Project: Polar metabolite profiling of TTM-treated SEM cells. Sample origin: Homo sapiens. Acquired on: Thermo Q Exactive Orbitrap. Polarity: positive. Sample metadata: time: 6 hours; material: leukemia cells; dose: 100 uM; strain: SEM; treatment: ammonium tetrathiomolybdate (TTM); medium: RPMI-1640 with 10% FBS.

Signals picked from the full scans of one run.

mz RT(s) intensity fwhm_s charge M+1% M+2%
349.125 604 1.7e5 42 - - -
361.103 604 1.5e5 9 - - -
210.035 604 1.1e5 9 - - -
444.114 604 1.1e5 10 - - -
374.109 605 7.3e5 31 - - -
117.114 605 3.7e5 18 - - -
279.131 605 3.5e5 8 - - -
263.077 605 2.4e5 22 - - -
166.059 605 2.2e5 14 - - -
757.090 605 2.1e5 14 - - -
104.111 605 2.1e5 20 - - -
433.097 605 2.0e5 49 - - -
331.115 605 1.7e5 54 - - -
166.051 605 1.7e5 21 - - -
284.033 605 1.6e5 15 - - -
116.144 605 1.4e5 52 - - -
179.075 605 1.3e5 10 - - -
265.112 606 8.9e5 32 - - -
400.088 606 2.1e5 94 - - -
179.036 606 1.6e5 18 - - -
340.065 607 2.2e5 21 - - -
276.120 607 1.9e5 30 - - -
147.092 607 1.4e5 40 - - -
73.076 607 1.3e5 5 - - -
196.082 608 4.5e5 25 - - -
104.111 608 2.4e5 10 - - -
146.166 608 1.2e5 21 - - -
89.108 609 1.1e5 14 - - -
231.098 610 5.5e5 16 - - -
233.066 610 5.1e5 15 - - -
215.056 610 3.6e5 14 - - -
104.104 610 1.5e5 16 - - -
296.132 610 1.5e5 20 - - -
438.381 610 1.2e5 12 - - -
181.061 610 1.2e5 18 - - -
122.072 612 2.9e5 21 - - -
450.126 612 2.6e5 31 - - -
360.115 612 1.9e5 32 - - -
315.120 612 1.3e5 6 - - -
277.140 613 1.6e5 8 - - -
536.167 613 1.3e5 36 - - -
289.054 614 5.0e5 15 - - -
305.099 615 4.8e5 45 - - -
231.070 615 4.6e5 49 - - -
191.067 615 4.0e5 31 - - -
215.067 615 3.0e5 32 - - -
235.093 615 2.8e5 20 - - -
173.045 615 2.5e5 13 - - -
278.124 615 2.3e5 21 - - -
171.041 615 1.9e5 10 - - -
349.055 615 1.5e5 8 - - -
305.028 615 1.4e5 8 - - -
201.059 615 1.4e5 36 - - -
384.151 615 1.2e5 14 - - -
220.046 615 1.2e5 10 - - -
464.141 615 1.1e5 9 - - -
263.077 615 1.1e5 9 - - -
207.125 615 1.0e5 9 - - -
312.130 616 8.4e5 10 - - -
414.078 616 5.5e5 17 - - -
249.046 616 3.9e5 14 - - -
352.106 616 3.0e5 19 - - -
441.272 616 2.7e5 106 - - -
249.120 616 1.9e5 28 - - -
217.033 616 1.7e5 9 - - -
236.125 616 1.5e5 15 - - -
306.119 616 1.5e5 28 - - -
327.072 616 1.3e5 28 - - -
442.121 616 1.3e5 8 - - -
377.120 616 1.3e5 35 - - -
173.056 616 1.3e5 38 - - -
321.130 616 1.2e5 20 - - -
478.120 616 1.0e5 8 - - -
240.051 616 9.5e4 10 - - -
382.079 616 9.3e4 6 - - -
319.125 617 2.7e5 9 - - -
315.083 617 2.5e5 53 - - -
444.137 617 1.7e5 28 - - -
276.108 617 1.3e5 35 - - -
448.365 617 1.3e5 24 - - -
401.120 617 1.3e5 31 - - -
252.050 617 1.2e5 13 - - -
343.115 617 1.1e5 10 - - -
406.136 617 1.1e5 28 - - -
242.067 619 4.8e5 50 - - -
221.078 619 3.0e5 31 - - -
269.077 619 2.8e5 24 - - -
335.109 619 2.7e5 37 - - -
386.073 619 2.1e5 19 - - -
431.131 619 1.9e5 47 - - -
187.072 619 1.6e5 15 - - -
209.086 619 1.5e5 20 - - -
345.082 619 1.3e5 20 - - -
379.136 619 1.1e5 12 - - -
291.119 619 1.1e5 14 - - -
164.056 620 7.1e5 15 - - -
480.137 620 2.8e5 20 - - -
307.067 620 2.1e5 32 - - -
327.083 620 2.0e5 16 - - -
231.062 620 1.9e5 7 - - -
